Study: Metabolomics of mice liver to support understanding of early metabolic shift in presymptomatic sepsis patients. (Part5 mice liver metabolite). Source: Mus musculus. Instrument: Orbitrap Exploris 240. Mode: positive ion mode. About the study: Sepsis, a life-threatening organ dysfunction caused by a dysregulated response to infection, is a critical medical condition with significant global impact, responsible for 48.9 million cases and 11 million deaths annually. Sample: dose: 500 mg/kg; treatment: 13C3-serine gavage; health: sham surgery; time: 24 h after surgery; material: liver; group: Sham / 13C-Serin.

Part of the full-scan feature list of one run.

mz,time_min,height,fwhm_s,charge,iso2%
718.739,6.75,1.9e5,5,-,-
566.352,6.77,1.6e6,3,2,-
393.731,6.77,1.5e6,3,2,-
86.096,6.77,1.2e6,3,-,-
519.720,6.77,1.1e6,3,2,-
491.256,6.77,8.9e5,3,-,-
588.995,6.77,6.6e5,3,3,-
786.456,6.77,6.6e5,3,-,-
800.427,6.77,5.4e5,3,-,-
634.682,6.77,4.9e5,2,3,-
849.475,6.77,4.9e5,5,-,-
193.143,6.77,4.8e5,5,-,-
799.760,6.77,3.3e5,3,-,-
881.180,6.77,3.1e5,3,3,-
815.095,6.77,2.8e5,6,3,-
818.424,6.77,2.7e5,8,-,-
502.778,6.77,2.5e5,3,-,-
166.086,6.77,2.5e5,3,-,-
793.424,6.77,1.9e5,6,-,-
143.107,6.77,1.8e5,17,-,-
699.044,6.77,1.7e5,3,-,-
362.208,6.78,1.6e6,5,1,-
550.002,6.78,1.5e6,3,3,-
564.359,6.78,1.4e6,3,-,-
660.886,6.78,9.8e5,3,2,-
291.134,6.78,7.6e5,3,-,-
309.145,6.78,7.3e5,3,-,-
660.635,6.78,7.3e5,3,2,-
692.814,6.78,7.1e5,3,2,-
303.131,6.78,5.7e5,3,-,-
626.694,6.78,5.3e5,3,-,-
435.273,6.78,4.6e5,3,-,-
734.878,6.78,3.5e5,3,-,-
626.389,6.78,3.1e5,3,-,-
315.105,6.78,3.1e5,5,-,-
233.102,6.78,3.0e5,5,-,-
498.293,6.78,2.7e5,4,-,-
384.190,6.78,2.5e5,3,-,-
762.405,6.78,2.3e5,6,-,-
117.091,6.78,2.2e5,7,-,-
554.307,6.78,2.0e5,3,-,-
719.432,6.78,1.6e5,3,-,-
530.330,6.79,5.8e5,3,-,-
613.332,6.79,4.4e5,3,-,-
607.338,6.79,3.9e5,5,3,-
864.174,6.79,3.8e5,3,3,-
500.356,6.79,3.7e5,3,-,-
639.350,6.79,3.3e5,3,3,-
796.770,6.79,2.8e5,3,-,-
648.633,6.79,2.7e5,3,-,-
401.276,6.80,1.4e6,3,1,-
677.858,6.80,1.1e6,3,2,-
577.641,6.80,1.1e6,3,3,-
435.228,6.80,7.4e5,3,-,-
654.850,6.80,6.6e5,3,1,-
423.258,6.80,4.9e5,3,-,-
676.757,6.80,4.2e5,3,-,-
676.561,6.80,3.8e5,3,-,-
529.278,6.80,3.4e5,4,2,-
688.851,6.80,3.3e5,3,2,-
865.961,6.80,3.3e5,5,2,-
796.991,6.80,3.3e5,3,-,-
763.445,6.80,2.9e5,3,-,-
782.034,6.80,2.8e5,3,-,-
782.233,6.80,2.1e5,4,-,-
706.716,6.80,1.8e5,3,-,-
782.954,6.80,1.8e5,3,-,-
352.221,6.81,1.5e6,3,-,-
306.145,6.81,9.7e5,3,-,-
643.660,6.81,9.7e5,3,3,-
617.675,6.81,8.2e5,3,3,-
199.144,6.81,4.9e5,3,-,-
835.453,6.81,4.7e5,3,-,-
299.139,6.81,4.1e5,2,-,-
522.306,6.81,3.4e5,4,-,-
589.825,6.81,2.4e5,6,-,-
703.265,6.81,2.2e5,5,-,-
839.474,6.82,1.2e6,3,2,-
847.469,6.82,1.0e6,3,2,-
836.440,6.82,6.3e5,2,-,-
773.424,6.82,5.4e5,3,-,-
565.315,6.82,5.3e5,5,3,-
813.991,6.82,4.3e5,3,-,-
716.247,6.82,4.3e5,3,-,-
835.286,6.82,3.9e5,3,3,-
799.444,6.82,3.8e5,3,2,-
716.102,6.82,3.8e5,3,-,-
627.832,6.82,3.7e5,3,-,-
686.687,6.82,3.3e5,3,3,-
644.520,6.82,2.6e5,3,-,-
608.385,6.83,9.3e5,3,-,-
728.332,6.83,5.9e5,3,-,-
697.401,6.83,5.1e5,3,-,-
652.012,6.83,5.0e5,3,3,-
610.352,6.83,4.9e5,3,-,-
428.797,6.83,4.4e5,3,-,-
399.697,6.83,3.9e5,4,-,-
604.010,6.83,3.8e5,3,3,-
673.991,6.83,3.5e5,4,-,-
803.304,6.83,3.1e5,3,-,-
